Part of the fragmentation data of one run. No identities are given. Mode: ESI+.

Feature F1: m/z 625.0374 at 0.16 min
623.032 17
622.029 100
558.016 4
541.010 2
540.006 12
477.990 5
475.993 3
455.988 2
415.972 2
413.978 2
393.971 3
351.961 1
331.955 1
289.944 1

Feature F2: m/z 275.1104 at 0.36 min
275.111 18
230.120 2
216.098 12
215.095 100
214.087 2
202.083 2
201.101 2
201.074 4
200.070 23
175.024 2
172.074 6
164.072 2
163.086 2
154.068 3
150.092 4
147.091 2
146.059 2
145.077 2
144.079 2
138.090 16
135.091 2
132.068 2
120.079 2
112.037 2
108.078 2
107.068 2
84.044 3

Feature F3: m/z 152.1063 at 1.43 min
152.107 100
124.079 5
123.067 3
81.033 11

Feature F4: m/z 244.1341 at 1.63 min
244.132 35
230.113 11
229.111 60
215.089 10
214.086 100
186.092 14
158.091 3
134.074 3

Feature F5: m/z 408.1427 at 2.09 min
320.106 29
288.070 2
287.067 10
273.051 7
269.056 9
255.041 4
251.044 4
242.078 3
241.077 95
237.029 3
235.081 12
233.074 4
232.072 100
223.067 14
218.075 4
217.070 62
214.061 5
210.077 10
204.062 22
201.072 4
196.090 2
196.048 6
195.087 17
195.058 7
194.079 11
187.044 2
175.050 13
166.045 20
157.041 3
153.042 9
151.099 2
149.082 6
144.036 17
138.066 7
135.032 3
122.042 3

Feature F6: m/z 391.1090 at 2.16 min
273.029 2
255.016 2
197.094 1
196.090 11
195.087 100
163.039 5
145.026 1
143.002 2
139.069 1
138.066 20
135.044 1
110.068 1

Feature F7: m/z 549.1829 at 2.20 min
197.095 1
196.090 11
195.087 100
164.042 3
163.039 29
145.031 1
138.065 3

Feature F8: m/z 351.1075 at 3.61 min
349.151 7
349.121 3
307.142 3
195.064 9
179.065 3
178.056 9
177.055 100
175.081 4
163.040 5
149.058 9
147.090 4
146.034 3
145.028 46
137.062 4
120.082 5
117.033 10
111.044 12

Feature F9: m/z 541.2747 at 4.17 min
541.275 100
539.236 7
539.198 7
384.173 7
383.167 13
377.168 7
285.186 8
255.111 8
195.084 10

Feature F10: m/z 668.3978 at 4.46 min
666.302 2
666.225 2
665.265 2
652.378 4
651.376 3
623.379 3
540.293 3
539.290 9
538.290 37
510.293 8
427.209 3
426.204 20
425.203 100
399.217 6
398.212 12
397.209 67
393.212 2
377.133 2
357.146 2
354.179 2
353.681 2
326.139 2
323.231 2
313.123 7
312.119 39
284.123 12
244.199 2
241.083 8
227.176 6
213.087 4
199.180 11
185.128 2
163.036 5
157.133 2
87.099 3
86.096 33

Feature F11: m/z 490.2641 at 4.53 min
490.265 10
331.181 2
330.178 18
329.175 100
312.168 6
311.164 29
294.158 2
293.154 17
281.151 2
275.143 2
269.150 2
267.138 11
265.126 2
251.142 4
251.106 2
249.125 6
238.100 2
237.127 3
237.089 2
225.126 3
213.092 4
201.089 2
199.074 2
187.075 3
173.057 2
161.060 4
149.059 3
148.048 4
147.044 35
145.100 2
137.060 4
135.080 2
131.080 2
129.069 2
123.044 2
105.069 2

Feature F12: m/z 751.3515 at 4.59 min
751.351 100
749.297 2
748.359 1
431.163 1
177.055 2

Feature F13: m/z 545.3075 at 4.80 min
545.306 3
543.257 3
542.220 2
340.204 3
339.204 18
320.197 4
292.204 8
227.123 6
226.119 50
211.143 3
209.117 2
208.117 14
207.113 100
191.069 3
163.038 3
152.125 3
151.123 25
151.077 2

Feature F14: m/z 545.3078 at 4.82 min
543.270 3
543.211 2
384.152 7
352.119 2
340.206 7
339.204 22
320.197 4
292.201 9
227.120 6
226.118 55
211.141 4
208.117 12
207.113 100
197.132 2
151.120 27
147.044 2
95.062 2
70.065 4

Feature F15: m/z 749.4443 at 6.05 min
749.442 100
705.418 2
637.361 6
636.355 12
618.368 1
590.361 2
523.276 2

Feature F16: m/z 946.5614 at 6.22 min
946.569 100
832.478 13

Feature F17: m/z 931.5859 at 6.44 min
931.583 100
931.468 3

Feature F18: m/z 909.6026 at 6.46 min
779.494 8
778.506 13
667.431 5
666.429 40
665.424 53
595.388 9
594.386 36
578.379 6
577.377 34
576.375 100
496.321 18
495.314 50
478.307 21
477.309 62
424.325 6
395.271 16
394.269 45
385.248 7
377.184 10
371.232 7
366.276 11
311.231 10
296.209 12
295.201 77
284.198 7
282.179 6
272.161 6
267.205 11
201.123 9
183.120 13
182.118 53
154.124 11

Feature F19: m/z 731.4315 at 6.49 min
731.432 100
619.355 6
618.348 19
572.348 2
520.313 2
506.268 1
505.258 3
437.269 1

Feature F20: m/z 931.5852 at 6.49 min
931.583 100
928.565 2
819.503 4
818.493 3
644.015 4
377.190 2
325.207 3

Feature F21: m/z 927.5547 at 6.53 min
927.550 20
551.370 21
490.271 16
439.297 32
438.299 69
378.184 13
377.182 100
325.217 34
302.148 13

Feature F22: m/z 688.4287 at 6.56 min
688.423 100
591.364 12
545.372 5

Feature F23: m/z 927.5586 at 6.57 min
927.552 5
818.512 5
552.379 5
551.380 25
490.263 7
439.298 16
438.297 53
378.186 16
377.183 100
326.216 10
325.214 47
302.143 8
297.215 7
223.109 4
155.078 8
120.082 5
86.098 9

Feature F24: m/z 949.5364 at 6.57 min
949.540 100

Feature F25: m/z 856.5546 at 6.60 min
644.006 5
538.403 9
537.400 22
433.244 6
425.319 21
424.318 53
396.319 4
321.165 9
320.162 42
312.236 20
311.233 100
199.151 4
198.146 9
170.162 5
155.082 4

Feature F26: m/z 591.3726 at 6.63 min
591.372 100
479.295 18
478.293 39
460.278 7
432.284 7
380.256 3
366.216 6
365.212 9

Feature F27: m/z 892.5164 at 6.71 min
892.517 100
746.451 4
745.452 11
295.207 4

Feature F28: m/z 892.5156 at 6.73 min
892.514 100
746.446 4
745.443 8

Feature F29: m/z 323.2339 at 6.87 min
323.235 59
210.166 9
209.165 100
209.128 4
194.142 8

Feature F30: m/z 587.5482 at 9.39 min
587.547 100
558.013 4
368.957 4

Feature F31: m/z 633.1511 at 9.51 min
633.150 100
329.237 3

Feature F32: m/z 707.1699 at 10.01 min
707.169 100
184.891 3

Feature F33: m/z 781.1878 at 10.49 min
781.187 100
184.890 7

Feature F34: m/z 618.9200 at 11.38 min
616.578 18
558.015 61
540.007 100
477.992 53
475.995 11
457.981 11
455.983 28
415.972 12
413.980 12
393.970 15
371.965 11
331.958 24
317.876 15
295.893 18
195.971 15

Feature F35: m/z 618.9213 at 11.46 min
615.581 14
558.017 17
540.002 100
477.990 42
475.989 20
455.986 12
415.970 24
413.976 13
368.948 13
351.963 12
331.954 15
317.882 14
295.893 10
237.983 11
158.963 11
152.965 12

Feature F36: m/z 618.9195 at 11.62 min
616.575 17
615.586 15
558.015 64
540.002 100
494.006 11
477.990 36
475.998 18
455.987 15
413.973 17
393.971 18
368.954 13
295.892 14
195.971 16

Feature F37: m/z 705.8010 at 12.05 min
705.800 100
690.138 6
559.513 8
393.933 12
325.943 9
317.878 19
295.897 5
226.954 12
220.954 6

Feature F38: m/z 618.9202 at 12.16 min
616.585 73
615.582 100
558.015 26
541.016 18
540.006 69
477.990 31
475.996 13
455.985 18
415.971 10
393.974 22
368.958 17
331.953 10
291.941 10
195.971 12

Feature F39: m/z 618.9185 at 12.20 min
616.585 70
615.583 100
558.015 31
541.001 14
540.005 84
477.985 34
475.990 18
455.992 22
393.971 15
386.960 15
368.948 13
331.952 12
274.939 13
216.001 13

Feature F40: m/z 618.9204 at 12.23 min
616.583 100
615.580 97
558.019 23
540.009 96
477.990 44
475.992 37
455.985 23
413.981 13
393.970 20
368.947 20
331.948 14
237.979 13
152.965 14

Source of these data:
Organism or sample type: Coffea arabica
Mass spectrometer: maXis
Study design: Coffee products (ground, whole-bean and brewed) were profiled by untargeted LC-MS/MS as part of a food metabolomics class project. The design compares solid coffee extracts with brewed liquid coffee extracts across commercial products.
Preparation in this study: Solid coffee extracted in ethanol-water 19:1, brewed coffee in ethanol-water 9:1 (FoodOmics protocol); sulfadimethoxine internal standard; C18 reverse-phase UHPLC, Bruker maXis Impact HD, ESI positive, MS/MS.
Run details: latitude and longitude as deposited: 32.87 N, 117.23 W; coffee form: ground; extract: ethanol-water (19:1); material: solid coffee (ground or whole beans); method: C18 reverse phase UHPLC, maXis Impact HD, ESI positive
Data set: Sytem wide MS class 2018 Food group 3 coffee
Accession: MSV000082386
